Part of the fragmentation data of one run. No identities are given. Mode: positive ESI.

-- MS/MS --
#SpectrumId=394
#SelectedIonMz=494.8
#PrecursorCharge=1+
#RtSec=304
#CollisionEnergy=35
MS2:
[453.8, 100]
[471.3, 11]

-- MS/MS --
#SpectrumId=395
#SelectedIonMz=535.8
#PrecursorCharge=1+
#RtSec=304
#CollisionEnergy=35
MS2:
[240.1, 27]
[249.2, 11]
[262.2, 17]
[284.2, 19]
[328.2, 16]
[328.9, 22]
[350.2, 14]
[394.4, 17]
[434.3, 8]
[442.7, 14]
[445.7, 7]
[448.8, 12]
[463.4, 12]
[475.4, 13]
[489.5, 18]
[491.3, 17]
[491.9, 9]
[500.2, 8]
[503.5, 10]
[508.3, 8]
[513.3, 100]
[514.3, 60]
[517.2, 12]
[518.3, 23]
[519.2, 10]
[522.5, 13]
[524.1, 21]
[526.6, 11]

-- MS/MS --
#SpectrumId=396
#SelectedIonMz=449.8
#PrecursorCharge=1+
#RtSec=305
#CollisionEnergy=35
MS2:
[221.2, 48]
[308.0, 21]
[329.0, 30]
[330.8, 21]
[335.8, 19]
[349.4, 33]
[359.0, 22]
[362.3, 33]
[371.3, 29]
[378.1, 24]
[383.4, 40]
[388.8, 33]
[390.7, 45]
[404.8, 40]
[408.3, 42]
[410.5, 18]
[412.3, 33]
[413.4, 64]
[419.3, 46]
[420.4, 25]
[422.5, 60]
[427.8, 34]
[431.8, 58]
[433.2, 20]
[435.4, 35]
[436.5, 100]
[437.6, 29]
[441.3, 86]

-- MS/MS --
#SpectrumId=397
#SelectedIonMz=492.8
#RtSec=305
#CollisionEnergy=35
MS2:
[241.5, 5]
[245.0, 5]
[273.1, 8]
[343.0, 5]
[349.3, 5]
[351.2, 7]
[379.9, 6]
[392.3, 4]
[397.0, 4]
[412.5, 4]
[429.2, 7]
[433.4, 8]
[438.9, 19]
[443.2, 5]
[447.5, 4]
[451.8, 100]
[457.0, 4]
[461.5, 20]
[469.1, 4]
[469.8, 9]
[471.6, 7]
[474.5, 19]
[475.2, 23]
[477.0, 26]
[483.4, 20]
[492.5, 11]

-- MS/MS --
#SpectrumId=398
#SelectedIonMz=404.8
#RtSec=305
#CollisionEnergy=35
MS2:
[237.1, 6]
[314.7, 6]
[323.3, 5]
[345.1, 7]
[346.6, 5]
[358.3, 13]
[363.8, 100]
[373.6, 14]
[375.2, 16]
[376.2, 5]
[377.3, 9]
[384.0, 26]
[386.0, 9]
[387.1, 19]

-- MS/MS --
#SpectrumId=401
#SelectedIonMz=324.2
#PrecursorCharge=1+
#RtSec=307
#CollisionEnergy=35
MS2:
[268.1, 100]

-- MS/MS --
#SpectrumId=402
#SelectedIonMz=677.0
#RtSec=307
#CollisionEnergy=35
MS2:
[443.3, 36]
[603.9, 11]
[629.3, 36]
[630.7, 20]
[631.7, 16]
[632.4, 53]
[652.7, 43]
[659.0, 100]

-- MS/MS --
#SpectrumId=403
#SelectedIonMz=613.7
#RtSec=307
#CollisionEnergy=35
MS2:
[485.0, 22]
[523.8, 100]
[539.8, 18]
[541.5, 14]
[551.8, 15]
[553.3, 20]
[563.9, 29]
[569.8, 11]
[570.5, 20]
[572.1, 72]
[583.1, 16]
[585.4, 43]
[592.0, 20]
[595.2, 18]
[605.3, 100]

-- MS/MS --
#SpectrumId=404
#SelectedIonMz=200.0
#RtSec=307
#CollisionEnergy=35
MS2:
[158.8, 100]
[172.1, 6]
[181.9, 13]

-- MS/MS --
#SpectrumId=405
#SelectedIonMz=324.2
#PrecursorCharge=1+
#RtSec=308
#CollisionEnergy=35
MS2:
[268.1, 31]
[269.2, 100]
[304.9, 4]

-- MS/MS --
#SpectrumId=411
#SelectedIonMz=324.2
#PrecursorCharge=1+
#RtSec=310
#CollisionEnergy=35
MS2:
[268.1, 100]

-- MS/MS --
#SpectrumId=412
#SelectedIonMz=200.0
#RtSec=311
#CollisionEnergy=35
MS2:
[154.0, 4]
[158.8, 100]
[182.0, 11]

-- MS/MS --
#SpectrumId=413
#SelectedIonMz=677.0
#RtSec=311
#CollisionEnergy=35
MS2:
[255.2, 14]
[450.2, 31]
[459.1, 57]
[592.7, 28]
[599.0, 15]
[603.1, 14]
[611.9, 24]
[635.7, 26]
[641.3, 65]
[651.7, 32]
[657.7, 100]
[667.4, 41]

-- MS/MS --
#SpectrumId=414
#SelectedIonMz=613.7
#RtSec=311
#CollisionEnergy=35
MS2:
[326.0, 24]
[515.3, 44]
[535.8, 15]
[541.3, 36]
[552.2, 100]
[557.0, 51]
[564.0, 21]
[565.2, 14]
[567.0, 48]
[578.9, 44]
[593.9, 41]
[595.8, 49]

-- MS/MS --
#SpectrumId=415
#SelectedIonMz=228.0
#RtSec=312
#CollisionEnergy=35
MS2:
[182.0, 6]
[186.8, 100]
[200.1, 4]
[209.1, 5]
[210.1, 12]

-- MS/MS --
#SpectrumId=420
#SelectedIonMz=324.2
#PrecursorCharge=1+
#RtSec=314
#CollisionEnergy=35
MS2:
[268.1, 100]

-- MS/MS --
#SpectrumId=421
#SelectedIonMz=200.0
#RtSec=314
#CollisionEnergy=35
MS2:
[154.0, 5]
[158.8, 100]
[182.1, 8]

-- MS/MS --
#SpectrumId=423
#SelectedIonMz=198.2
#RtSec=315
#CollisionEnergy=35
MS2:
[66.8, 25]
[68.9, 34]
[71.9, 17]
[78.9, 15]
[80.9, 47]
[82.9, 89]
[84.1, 11]
[85.9, 19]
[92.9, 38]
[94.9, 62]
[96.4, 12]
[97.0, 100]
[99.9, 31]
[107.0, 62]
[108.9, 14]
[110.9, 25]
[114.1, 28]
[121.0, 54]
[124.9, 17]
[128.1, 32]
[134.9, 27]
[142.1, 8]
[151.9, 24]
[156.2, 16]
[156.9, 37]
[163.0, 16]
[170.0, 18]
[179.9, 61]

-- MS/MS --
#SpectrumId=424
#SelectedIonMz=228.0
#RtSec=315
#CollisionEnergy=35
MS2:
[182.1, 7]
[186.8, 100]
[200.1, 4]
[210.1, 10]

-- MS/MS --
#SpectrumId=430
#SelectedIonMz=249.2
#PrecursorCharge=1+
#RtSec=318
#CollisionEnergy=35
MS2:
[100.9, 9]
[114.3, 6]
[114.9, 27]
[116.9, 8]
[172.9, 100]
[174.9, 10]
[193.1, 4]
[203.0, 14]
[207.9, 9]
[208.9, 4]
[221.0, 13]
[230.9, 17]

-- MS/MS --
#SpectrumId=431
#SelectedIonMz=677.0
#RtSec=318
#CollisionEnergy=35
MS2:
[256.1, 27]
[538.6, 30]
[597.0, 17]
[612.6, 98]
[631.2, 49]
[644.6, 96]
[658.9, 100]
[662.6, 96]
[666.9, 37]
[676.7, 40]

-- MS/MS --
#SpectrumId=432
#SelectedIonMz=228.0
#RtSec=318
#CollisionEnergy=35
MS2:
[186.8, 100]
[210.1, 9]

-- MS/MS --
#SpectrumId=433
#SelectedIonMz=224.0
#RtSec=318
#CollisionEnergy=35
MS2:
[164.0, 5]
[178.0, 21]
[182.8, 100]
[188.1, 7]
[196.0, 18]
[200.8, 11]
[206.1, 43]
[206.9, 18]
[208.0, 18]

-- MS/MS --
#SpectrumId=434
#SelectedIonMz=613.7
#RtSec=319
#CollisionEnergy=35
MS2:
[265.0, 45]
[284.0, 19]
[307.5, 36]
[343.2, 29]
[355.1, 20]
[356.0, 82]
[357.3, 17]
[374.0, 30]
[521.1, 44]
[523.5, 19]
[554.6, 34]
[566.9, 62]
[572.7, 52]
[593.7, 16]
[595.2, 86]
[595.8, 23]
[596.7, 34]
[597.5, 100]
[601.7, 19]
[605.7, 84]

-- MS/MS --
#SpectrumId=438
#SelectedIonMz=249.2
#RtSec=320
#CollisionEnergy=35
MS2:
[100.9, 5]
[114.9, 33]
[117.0, 11]
[173.0, 100]
[174.9, 9]
[193.1, 5]
[203.0, 14]
[208.0, 6]
[221.0, 6]
[231.0, 19]

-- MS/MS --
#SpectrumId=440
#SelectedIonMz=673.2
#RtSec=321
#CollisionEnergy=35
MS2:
[418.9, 63]
[527.1, 64]
[599.4, 53]
[608.8, 57]
[611.8, 100]
[655.0, 32]
[657.5, 62]

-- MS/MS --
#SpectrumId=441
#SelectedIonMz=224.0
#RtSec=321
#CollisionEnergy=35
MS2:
[164.0, 5]
[178.1, 18]
[181.1, 5]
[182.9, 100]
[196.0, 7]
[205.5, 7]
[206.1, 31]
[207.0, 14]
[208.1, 15]
[223.9, 4]

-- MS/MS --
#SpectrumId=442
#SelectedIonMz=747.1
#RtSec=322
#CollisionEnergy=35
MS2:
[703.8, 93]
[705.6, 65]
[728.6, 100]
[746.7, 79]
[747.4, 73]

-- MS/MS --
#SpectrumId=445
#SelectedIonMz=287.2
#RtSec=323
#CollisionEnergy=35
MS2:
[109.0, 6]
[110.7, 5]
[122.8, 6]
[124.7, 6]
[126.1, 5]
[148.9, 5]
[155.0, 7]
[162.9, 5]
[173.1, 9]
[176.1, 5]
[199.0, 20]
[215.0, 6]
[217.0, 7]
[225.0, 13]
[227.9, 5]
[230.8, 10]
[241.1, 21]
[243.0, 18]
[245.4, 26]
[246.2, 29]
[251.1, 15]
[258.2, 6]
[259.1, 19]
[260.2, 6]
[263.3, 14]
[269.1, 100]
[270.3, 12]
[277.5, 5]

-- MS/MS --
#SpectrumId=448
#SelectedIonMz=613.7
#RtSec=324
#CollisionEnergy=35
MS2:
[282.1, 28]
[355.0, 36]
[457.2, 22]
[483.7, 24]
[487.0, 24]
[572.5, 100]
[595.2, 92]
[595.8, 60]
[613.9, 47]

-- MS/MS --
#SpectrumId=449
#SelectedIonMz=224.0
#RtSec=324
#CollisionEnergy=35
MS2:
[164.1, 6]
[178.0, 19]
[181.9, 9]
[182.9, 100]
[196.0, 9]
[200.9, 8]
[206.0, 36]
[207.1, 8]
[208.1, 19]

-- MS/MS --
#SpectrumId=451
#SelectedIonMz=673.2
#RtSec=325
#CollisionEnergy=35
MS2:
[595.0, 87]
[601.0, 42]
[640.7, 74]
[644.3, 33]
[650.4, 100]
[654.6, 42]
[655.9, 58]

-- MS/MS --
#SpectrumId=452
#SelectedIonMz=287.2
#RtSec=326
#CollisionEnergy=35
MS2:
[98.4, 5]
[109.0, 8]
[124.9, 30]
[144.8, 6]
[149.0, 5]
[159.0, 7]
[160.9, 8]
[163.0, 7]
[166.2, 10]
[187.3, 15]
[189.0, 6]
[198.9, 45]
[203.2, 6]
[217.1, 7]
[224.9, 44]
[229.2, 7]
[230.4, 17]
[234.0, 6]
[239.1, 10]
[243.9, 12]
[245.1, 36]
[245.9, 30]
[250.9, 9]
[256.9, 9]
[259.0, 8]
[269.1, 100]
[270.1, 24]
[276.0, 5]

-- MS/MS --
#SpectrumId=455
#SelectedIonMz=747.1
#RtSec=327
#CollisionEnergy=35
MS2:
[342.3, 21]
[587.5, 100]
[648.6, 31]
[682.9, 19]
[688.8, 43]
[700.8, 35]
[703.6, 23]
[709.5, 13]
[714.6, 50]
[718.1, 42]
[729.0, 64]
[733.1, 59]

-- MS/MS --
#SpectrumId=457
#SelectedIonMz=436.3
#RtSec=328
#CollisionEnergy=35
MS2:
[391.1, 100]

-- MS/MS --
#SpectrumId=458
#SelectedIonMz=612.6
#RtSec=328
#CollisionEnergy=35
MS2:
[281.1, 29]
[283.3, 36]
[355.4, 18]
[372.8, 81]
[384.1, 19]
[522.4, 18]
[532.8, 13]
[566.1, 100]
[567.0, 53]
[576.7, 13]
[586.7, 15]
[587.9, 59]
[588.9, 18]
[590.1, 58]
[600.7, 35]
[604.8, 41]

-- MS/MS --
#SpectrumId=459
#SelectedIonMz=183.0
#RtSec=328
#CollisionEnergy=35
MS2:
[141.8, 100]

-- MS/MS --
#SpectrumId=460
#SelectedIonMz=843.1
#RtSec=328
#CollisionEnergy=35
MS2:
[785.5, 50]
[799.5, 76]
[801.5, 22]
[825.6, 100]

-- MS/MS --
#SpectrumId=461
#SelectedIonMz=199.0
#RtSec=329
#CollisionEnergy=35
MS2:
[66.9, 15]
[68.9, 35]
[71.8, 10]
[73.9, 8]
[78.7, 13]
[81.0, 40]
[82.9, 59]
[83.9, 8]
[84.8, 7]
[85.8, 10]
[93.0, 22]
[94.8, 43]
[96.0, 10]
[96.9, 60]
[98.0, 9]
[99.9, 30]
[107.0, 36]
[109.0, 8]
[110.9, 67]
[114.0, 11]
[120.9, 38]
[125.0, 13]
[128.0, 16]
[156.4, 21]
[157.9, 38]
[163.1, 27]
[180.9, 100]
[181.9, 8]

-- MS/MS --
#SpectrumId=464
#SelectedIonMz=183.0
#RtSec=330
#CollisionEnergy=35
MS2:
[141.8, 100]

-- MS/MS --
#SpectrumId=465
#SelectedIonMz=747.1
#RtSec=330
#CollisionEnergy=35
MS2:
[617.4, 24]
[683.2, 63]
[700.5, 20]
[728.1, 70]
[729.3, 100]
[730.0, 17]
[734.9, 46]

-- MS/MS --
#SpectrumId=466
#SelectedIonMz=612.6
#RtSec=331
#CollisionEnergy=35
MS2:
[305.6, 10]
[332.1, 21]
[355.0, 16]
[416.6, 12]
[483.3, 10]
[484.1, 29]
[493.4, 16]
[494.9, 12]
[539.3, 44]
[565.7, 26]
[572.7, 42]
[585.8, 21]
[590.3, 38]
[592.0, 100]
[594.3, 22]
[595.4, 34]
[612.7, 11]

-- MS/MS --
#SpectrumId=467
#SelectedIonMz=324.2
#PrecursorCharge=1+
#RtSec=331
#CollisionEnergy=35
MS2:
[268.2, 39]
[269.2, 100]

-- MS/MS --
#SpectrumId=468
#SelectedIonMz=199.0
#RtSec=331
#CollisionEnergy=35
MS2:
[66.9, 15]
[68.8, 44]
[72.0, 16]
[78.8, 17]
[80.1, 12]
[80.8, 37]
[82.9, 74]
[86.0, 17]
[92.9, 22]
[95.0, 29]
[96.1, 13]
[96.9, 79]
[97.9, 14]
[99.9, 32]
[106.9, 42]
[110.3, 16]
[111.0, 78]
[113.9, 20]
[121.0, 40]
[125.0, 25]
[128.1, 13]
[135.0, 17]
[157.9, 49]
[163.1, 48]
[171.1, 21]
[180.3, 26]
[181.0, 100]
[182.1, 13]

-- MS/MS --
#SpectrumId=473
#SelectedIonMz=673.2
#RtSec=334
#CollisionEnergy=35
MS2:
[513.0, 9]
[589.1, 6]
[635.8, 34]
[636.7, 100]
[640.8, 52]
[654.8, 32]
[673.5, 36]

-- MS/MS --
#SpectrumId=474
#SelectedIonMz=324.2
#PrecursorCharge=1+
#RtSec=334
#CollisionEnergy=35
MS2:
[268.2, 37]
[269.2, 100]

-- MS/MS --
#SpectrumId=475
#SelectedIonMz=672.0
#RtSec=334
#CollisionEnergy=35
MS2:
[265.2, 81]
[341.9, 73]
[534.3, 20]
[563.7, 22]
[598.9, 59]
[626.7, 24]
[643.6, 33]
[653.8, 36]
[658.8, 100]

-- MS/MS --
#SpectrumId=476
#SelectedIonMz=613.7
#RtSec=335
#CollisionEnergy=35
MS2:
[222.3, 24]
[337.1, 100]
[371.9, 37]
[385.9, 43]
[430.9, 34]
[455.2, 45]
[485.2, 59]
[488.9, 37]
[515.8, 34]
[568.6, 75]
[577.0, 73]
[592.9, 25]
[603.6, 45]

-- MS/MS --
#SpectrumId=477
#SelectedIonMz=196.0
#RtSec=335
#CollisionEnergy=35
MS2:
[121.8, 15]
[123.9, 5]
[138.0, 18]
[139.0, 27]
[150.0, 30]
[154.0, 10]
[154.9, 100]
[166.1, 4]
[168.0, 47]
[177.9, 43]
[179.0, 12]

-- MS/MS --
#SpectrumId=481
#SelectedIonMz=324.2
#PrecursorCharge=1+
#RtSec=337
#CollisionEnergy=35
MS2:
[268.1, 100]

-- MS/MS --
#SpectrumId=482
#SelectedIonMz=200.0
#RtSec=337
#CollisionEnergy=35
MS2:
[158.8, 100]
[182.0, 8]

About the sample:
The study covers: Daucus carota, Capsicum annuum, Malus pumila, Brassica oleracea var. italica
Mass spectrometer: LTQ-FT (Thermo Fisher Scientific)
This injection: organism: Brassica oleracea var. italica; isolate: KDRI2022_SE62_KP002; tissue: stalk and floret
Dataset: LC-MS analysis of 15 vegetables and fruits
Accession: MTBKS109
